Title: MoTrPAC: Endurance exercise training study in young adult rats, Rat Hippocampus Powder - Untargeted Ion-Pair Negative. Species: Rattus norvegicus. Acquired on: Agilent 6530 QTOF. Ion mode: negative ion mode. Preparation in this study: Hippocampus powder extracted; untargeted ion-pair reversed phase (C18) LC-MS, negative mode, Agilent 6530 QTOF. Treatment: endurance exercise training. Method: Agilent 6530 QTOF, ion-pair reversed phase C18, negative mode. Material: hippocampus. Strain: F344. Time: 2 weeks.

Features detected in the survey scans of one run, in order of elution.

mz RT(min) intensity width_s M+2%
241.012 5.46 2.3e3 8 -
210.045 5.46 1.3e3 13 -
201.958 5.46 1.2e3 6 -
483.034 5.46 1.1e3 4 -
433.038 5.49 1.6e3 7 -
1051.946 5.49 1.6e3 76 -
135.030 5.51 4.8e3 11 -
1079.941 5.51 2.0e3 23 -
479.917 5.51 1.2e3 4 -
595.937 5.53 3.2e3 3 -
521.954 5.53 1.2e3 5 -
517.977 5.54 3.4e3 6 -
569.065 5.54 3.2e3 5 -
469.036 5.54 2.7e3 6 -
843.110 5.54 2.3e3 4 -
628.886 5.54 2.3e3 8 -
449.973 5.54 1.9e3 5 -
695.966 5.54 1.2e3 6 -
499.966 5.56 4.4e3 6 -
875.047 5.56 1.5e3 4 -
601.001 5.56 1.1e3 4 -
347.026 5.58 5.0e3 8 -
189.004 5.58 4.3e3 7 -
417.948 5.58 3.7e3 10 -
471.052 5.58 2.6e3 6 -
89.025 5.58 2.1e3 8 -
777.034 5.58 1.7e3 5 -
728.908 5.58 1.3e3 5 -
117.020 5.59 1.9e3 6 -
501.981 5.59 1.6e3 6 -
500.979 5.59 1.3e3 5 -
365.037 5.61 2.9e3 7 -
401.954 5.61 1.9e3 17 -
447.016 5.61 1.9e3 7 -
696.973 5.61 1.7e3 7 -
419.963 5.61 1.6e3 7 -
730.926 5.61 1.5e3 6 -
632.912 5.63 2.6e3 11 -
630.899 5.63 2.2e3 8 -
403.967 5.63 1.7e3 13 -
238.995 5.63 1.4e3 14 -
906.957 5.63 1.2e3 4 -
596.944 5.64 3.9e3 18 -
808.943 5.64 2.6e3 6 -
830.927 5.64 2.6e3 10 -
399.939 5.64 2.2e3 14 -
351.057 5.66 3.1e3 10 -
828.916 5.66 1.4e3 8 -
565.036 5.66 1.4e3 11 -
85.030 5.66 1.2e3 14 -
115.004 5.68 2.8e3 10 -
373.038 5.68 2.0e3 13 -
897.994 5.68 1.1e3 9 -
129.020 5.69 3.7e3 24 -
723.975 5.69 2.3e3 9 -
721.964 5.69 1.4e3 11 -
699.042 5.69 1.3e3 9 -
796.972 5.69 1.2e3 11 -
895.982 5.69 1.2e3 11 -
176.029 5.71 4.4e3 11 -
511.029 5.71 4.3e3 9 -
112.988 5.71 2.4e3 13 -
738.202 5.71 2.1e3 7 -
815.040 5.71 1.2e3 7 -
99.009 5.73 2.0e3 15 -
645.121 5.73 1.9e3 10 -
647.137 5.74 3.0e3 9 -
1109.305 5.74 1.2e3 6 -
422.927 5.76 2.3e3 18 -
462.034 5.76 1.7e3 6 -
690.023 5.78 1.6e3 10 -
1096.024 5.78 1.1e3 13 -
516.008 5.79 1.1e3 9 -
196.029 5.81 1.8e3 7 -
628.880 5.83 1.3e3 6 -
367.052 5.84 2.2e3 9 -
147.030 5.86 4.4e3 8 -
57.036 5.86 2.0e3 7 -
209.030 5.88 5.2e3 8 -
671.124 5.88 2.7e3 4 -
535.027 5.88 2.6e3 4 -
59.015 5.88 2.4e3 5 -
522.109 5.88 1.9e3 4 -
540.116 5.88 1.8e3 4 -
504.096 5.88 1.3e3 4 -
966.001 5.88 1.2e3 8 -
87.009 5.89 3.8e3 10 -
1023.979 5.89 3.7e3 9 -
484.130 5.89 3.0e3 4 -
576.131 5.89 2.0e3 4 -
102.976 5.91 4.8e3 5 -
429.058 5.91 4.8e3 5 -
1135.334 5.91 2.0e3 7 42
421.075 5.91 1.9e3 4 -
437.071 5.91 1.2e3 4 -
624.012 5.92 2.8e3 3 -
298.025 5.92 2.4e3 5 -
383.046 5.92 1.4e3 5 -
462.978 5.92 1.3e3 3 -
541.790 5.94 4.1e3 4 -
444.820 5.94 4.0e3 4 -
443.813 5.94 3.2e3 5 -
343.021 5.94 2.1e3 5 -
1017.970 5.94 1.7e3 6 -
759.726 5.94 1.6e3 3 -
897.980 5.94 1.5e3 3 -
828.748 5.94 1.3e3 6 -
196.951 5.94 1.2e3 5 -
684.831 5.96 3.9e3 5 -
888.631 5.96 3.4e3 4 -
512.837 5.96 3.1e3 5 -
820.966 5.96 2.6e3 5 -
737.743 5.96 2.5e3 4 -
388.065 5.96 2.5e3 7 -
414.859 5.96 2.3e3 5 -
778.023 5.96 1.9e3 5 -
790.655 5.96 1.5e3 5 -
602.030 5.96 1.4e3 4 -
294.929 5.96 1.4e3 7 -
610.814 5.96 1.4e3 5 -
510.857 5.97 2.5e3 7 -
782.808 5.97 1.6e3 4 -
608.836 5.97 1.6e3 6 -
722.777 5.97 1.5e3 5 -
618.162 5.99 4.4e3 4 -
510.861 5.99 3.3e3 7 -
716.138 5.99 3.0e3 5 -
590.095 5.99 2.2e3 3 -
688.071 5.99 1.7e3 3 -
446.820 5.99 1.1e3 9 -
314.905 6.01 4.9e3 11 -
428.849 6.01 4.0e3 10 -
642.125 6.01 1.2e3 5 -
216.928 6.02 2.2e3 9 -
836.097 6.02 1.4e3 5 -
842.736 6.04 5.0e3 7 -
728.795 6.04 2.6e3 7 -
957.970 6.06 5.1e3 21 -
646.783 6.06 2.9e3 10 -
956.679 6.06 1.6e3 6 -
762.731 6.06 1.1e3 9 -
132.900 6.06 1.1e3 11 -
434.865 6.07 2.8e3 7 -
336.887 6.07 1.2e3 6 -
136.892 6.09 4.8e3 16 -
124.991 6.09 2.3e3 9 -
652.803 6.09 2.2e3 10 -
750.776 6.09 2.1e3 9 -
848.753 6.09 1.7e3 8 -
962.695 6.09 1.4e3 9 -
864.718 6.11 2.4e3 8 -
553.139 6.11 1.6e3 6 -
548.808 6.11 1.3e3 9 -
766.741 6.12 1.8e3 5 -
956.975 6.14 2.9e3 22 -
808.835 6.17 1.9e3 6 -
574.935 6.19 3.8e3 5 -
476.958 6.19 3.5e3 7 -
694.893 6.19 2.4e3 7 -
814.853 6.19 1.7e3 6 -
688.877 6.19 1.5e3 6 -
928.794 6.19 1.4e3 5 -
906.814 6.19 1.3e3 6 -
710.861 6.19 1.2e3 5 -
792.870 6.19 1.1e3 6 -
736.988 6.21 4.5e3 7 -
153.869 6.21 1.6e3 11 -
378.983 6.21 1.6e3 6 -
1068.865 6.21 1.5e3 6 -
716.876 6.21 1.5e3 6 -
758.970 6.22 3.7e3 14 -
921.023 6.22 3.3e3 13 -
856.946 6.22 3.2e3 8 -
596.918 6.22 2.6e3 7 -
850.930 6.22 2.4e3 6 -
521.059 6.22 2.2e3 12 -
976.906 6.22 1.8e3 7 -
970.888 6.22 1.8e3 8 -
1138.957 6.22 1.5e3 7 -
456.012 6.22 1.5e3 14 67
1132.941 6.22 1.3e3 15 -
541.034 6.24 4.8e3 13 -
779.082 6.24 3.4e3 7 -
1181.051 6.24 1.8e3 12 -
878.929 6.24 1.7e3 7 -
1175.035 6.24 1.4e3 9 -
1034.965 6.24 1.4e3 12 -
525.070 6.24 1.2e3 6 -
1018.999 6.26 3.0e3 12 -
1083.074 6.26 2.4e3 9 16
135.895 6.26 2.2e3 9 -
958.974 6.26 1.7e3 19 -
823.046 6.26 1.6e3 12 -
155.866 6.26 1.4e3 13 -
356.999 6.27 2.8e3 9 -
915.007 6.27 1.6e3 10 -
1077.060 6.27 1.1e3 7 -
817.033 6.29 1.4e3 9 -
1012.982 6.31 1.9e3 11 -
899.041 6.34 2.8e3 12 -
